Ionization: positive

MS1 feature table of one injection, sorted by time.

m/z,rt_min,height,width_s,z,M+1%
589.540,15.69,6.9e1,3,-,-
610.197,15.69,3.1e1,5,-,-
490.432,15.70,7.1e1,9,-,-
610.620,15.70,7.0e1,3,-,-
437.371,15.70,6.6e1,11,-,-
441.356,15.70,6.4e1,5,-,-
472.372,15.70,3.6e1,5,-,-
528.554,15.70,3.1e1,5,-,-
554.563,15.70,1.1e2,19,-,-
424.363,15.70,1.0e2,9,-,-
551.523,15.70,9.1e1,4,-,-
498.502,15.70,8.6e1,12,-,-
411.358,15.70,6.0e1,11,-,-
245.881,15.70,5.3e1,22,-,-
582.593,15.71,9.2e1,4,-,-
544.480,15.71,8.9e1,13,-,-
598.513,15.71,8.3e1,4,-,-
577.542,15.71,7.6e1,4,-,-
603.560,15.71,7.4e1,12,-,-
714.596,15.71,6.0e1,7,-,-
446.356,15.71,4.8e1,7,-,-
569.575,15.71,4.2e1,4,-,-
434.373,15.71,4.0e1,6,-,-
596.502,15.71,3.7e1,4,-,-
648.639,15.72,8.0e1,3,-,-
478.430,15.72,7.9e1,8,-,-
599.513,15.72,7.3e1,5,-,-
497.484,15.72,6.0e1,5,-,-
462.398,15.72,5.6e1,3,-,-
619.440,15.72,5.5e1,5,-,-
394.352,15.72,5.1e1,6,-,-
751.528,15.72,4.6e1,5,-,-
658.637,15.72,4.3e1,7,-,-
790.588,15.72,4.1e1,4,-,-
707.497,15.72,3.6e1,5,-,-
541.559,15.72,3.5e1,4,-,-
594.591,15.73,1.1e2,25,-,-
396.331,15.73,8.4e1,4,-,-
525.522,15.73,8.1e1,4,-,-
596.610,15.73,7.8e1,3,1,36
499.394,15.73,6.8e1,4,-,-
463.393,15.73,6.6e1,3,-,-
470.472,15.73,5.7e1,4,-,-
533.362,15.73,5.4e1,9,-,-
555.575,15.73,4.1e1,9,-,-
413.385,15.73,3.0e1,3,-,-
600.524,15.74,1.1e2,4,-,-
519.460,15.74,8.5e1,17,-,-
495.469,15.74,7.9e1,9,-,-
589.545,15.74,7.8e1,5,-,-
670.592,15.74,6.9e1,5,-,-
642.596,15.74,5.4e1,6,-,-
691.584,15.74,2.9e1,4,-,-
302.903,15.74,2.8e1,5,-,-
728.693,15.74,2.7e1,5,-,-
542.437,15.75,1.0e2,8,-,-
423.349,15.75,9.2e1,11,-,-
465.408,15.75,8.4e1,6,-,-
541.453,15.75,6.6e1,6,-,-
437.374,15.75,6.5e1,5,-,-
451.392,15.75,6.4e1,10,-,-
527.539,15.75,5.6e1,28,-,-
399.308,15.75,5.6e1,7,-,-
531.383,15.75,4.9e1,2,-,-
407.332,15.75,4.1e1,4,-,-
649.645,15.75,4.1e1,14,-,-
195.125,15.75,3.1e1,12,-,-
401.291,15.76,1.1e2,9,-,-
568.574,15.76,1.1e2,14,-,-
529.429,15.76,1.0e2,16,-,-
467.423,15.76,8.1e1,11,-,-
669.295,15.76,7.8e1,6,-,-
291.250,15.76,5.4e1,7,-,-
703.557,15.76,4.9e1,5,-,-
472.370,15.76,3.4e1,9,-,-
442.434,15.76,3.2e1,8,-,-
558.499,15.76,9.0e1,4,-,-
336.300,15.76,4.3e1,9,-,-
645.620,15.76,4.1e1,3,-,-
678.248,15.76,3.9e1,8,-,-
715.198,15.76,3.2e1,6,-,-
620.610,15.77,1.1e2,44,-,-
523.502,15.77,1.0e2,27,-,-
452.400,15.77,9.1e1,16,-,-
459.346,15.77,7.9e1,9,-,-
450.395,15.77,7.4e1,10,-,-
464.408,15.77,7.1e1,4,-,-
605.582,15.77,6.8e1,12,-,-
457.349,15.77,5.1e1,8,-,-
474.394,15.77,4.6e1,13,-,-
286.909,15.77,4.1e1,13,-,-
647.633,15.77,3.9e1,6,-,-
486.507,15.77,3.2e1,4,-,-
182.966,15.78,1.0e2,19,-,-
273.169,15.78,6.0e1,13,-,-
619.432,15.78,5.2e1,4,-,-
652.665,15.78,4.9e1,3,-,-
486.389,15.78,4.3e1,3,-,-
499.507,15.78,4.1e1,8,-,-
101.013,15.78,2.8e1,5,-,-
453.413,15.79,7.7e1,5,-,-
545.479,15.79,6.9e1,5,-,-
609.611,15.79,5.9e1,7,-,-
492.451,15.80,9.3e1,8,-,-
607.590,15.80,6.9e1,8,-,-
707.506,15.80,4.7e1,9,-,-
556.577,15.80,4.4e1,7,-,-
438.389,15.81,9.5e1,4,-,-
648.631,15.81,8.7e1,6,-,-
650.656,15.81,8.5e1,5,-,-
391.285,15.81,7.8e1,10,-,-
610.629,15.81,7.7e1,7,-,-
638.640,15.81,7.3e1,4,-,-
585.489,15.81,7.1e1,4,-,-
568.465,15.81,6.2e1,6,-,-
690.683,15.81,4.6e1,8,-,-
512.416,15.82,1.1e2,17,-,-
410.358,15.82,1.1e2,4,-,-
485.381,15.82,1.0e2,14,-,-
547.492,15.82,1.0e2,18,-,-
616.579,15.82,9.2e1,15,-,-
476.419,15.82,6.1e1,9,-,-
425.370,15.82,5.8e1,9,-,-
630.481,15.82,5.3e1,4,-,-
656.611,15.82,5.1e1,7,-,-
462.404,15.82,4.8e1,5,-,-
351.271,15.82,4.3e1,2,-,-
498.402,15.82,1.1e2,37,-,-
551.532,15.82,1.1e2,8,-,-
499.402,15.82,8.1e1,7,-,-
545.474,15.82,8.0e1,5,-,-
644.607,15.82,6.1e1,12,-,-
621.429,15.82,4.4e1,5,-,-
406.336,15.82,4.1e1,6,-,-
341.274,15.82,3.8e1,6,-,-
382.341,15.82,3.1e1,7,-,-
532.479,15.83,1.1e2,13,-,-
507.466,15.83,9.1e1,28,-,-
533.481,15.83,8.4e1,4,-,-
477.409,15.83,7.9e1,5,-,-
422.372,15.83,7.6e1,4,-,-
112.518,15.83,5.4e1,13,-,-
555.564,15.83,5.3e1,6,-,-
621.611,15.83,5.3e1,4,-,-
397.346,15.83,5.2e1,4,-,-
637.648,15.83,4.3e1,4,-,-
102.090,15.83,4.2e1,4,-,-
525.396,15.83,4.2e1,7,-,-
409.934,15.83,4.1e1,4,-,-
747.585,15.83,3.9e1,5,-,-
689.651,15.83,3.7e1,4,-,-
834.611,15.83,3.4e1,8,-,-
528.549,15.83,3.3e1,8,-,-
602.565,15.84,1.2e2,14,-,-
593.580,15.84,8.8e1,8,-,-
591.555,15.84,8.7e1,3,-,-
475.400,15.84,8.0e1,8,-,-
659.525,15.84,7.4e1,9,-,-
377.314,15.84,6.9e1,3,-,-
676.655,15.84,6.9e1,8,-,-
434.367,15.84,4.0e1,3,-,-
688.679,15.84,3.8e1,6,-,-
639.647,15.84,3.4e1,5,-,-
500.518,15.84,3.0e1,3,-,-
466.423,15.85,1.1e2,23,-,-
498.504,15.85,9.2e1,7,1,52
527.434,15.85,8.7e1,50,-,-
612.533,15.85,8.2e1,4,-,-
397.216,15.85,8.1e1,7,-,-
338.339,15.85,7.6e1,15,-,-
670.602,15.85,7.4e1,14,-,-
617.582,15.85,5.5e1,9,-,-
354.195,15.85,4.3e1,3,-,-
687.197,15.85,3.6e1,5,-,-
663.657,15.85,3.4e1,3,-,-
684.219,15.85,3.0e1,10,-,-
453.783,15.85,2.9e1,5,-,-
565.550,15.86,9.0e1,5,-,-
493.447,15.86,8.9e1,23,-,-
141.985,15.86,7.4e1,17,-,-
672.536,15.86,7.1e1,13,-,-
448.374,15.86,6.3e1,7,-,-
365.292,15.86,5.7e1,5,-,-
439.395,15.86,5.6e1,2,-,-
631.604,15.86,4.9e1,6,-,-
249.184,15.86,4.5e1,3,-,-
417.304,15.86,4.1e1,5,-,-
704.694,15.86,3.6e1,9,-,-
523.497,15.87,1.1e2,10,-,-
526.531,15.87,1.1e2,31,-,-
487.387,15.87,9.6e1,3,-,-
511.494,15.87,9.2e1,8,-,-
421.347,15.87,7.7e1,6,-,-
488.407,15.87,6.1e1,12,-,-
291.254,15.87,5.5e1,8,-,-
402.290,15.87,3.9e1,7,-,-
486.506,15.87,3.1e1,5,-,-
758.584,15.87,3.0e1,5,-,-
559.494,15.88,8.0e1,12,-,-
473.365,15.88,7.8e1,12,-,-
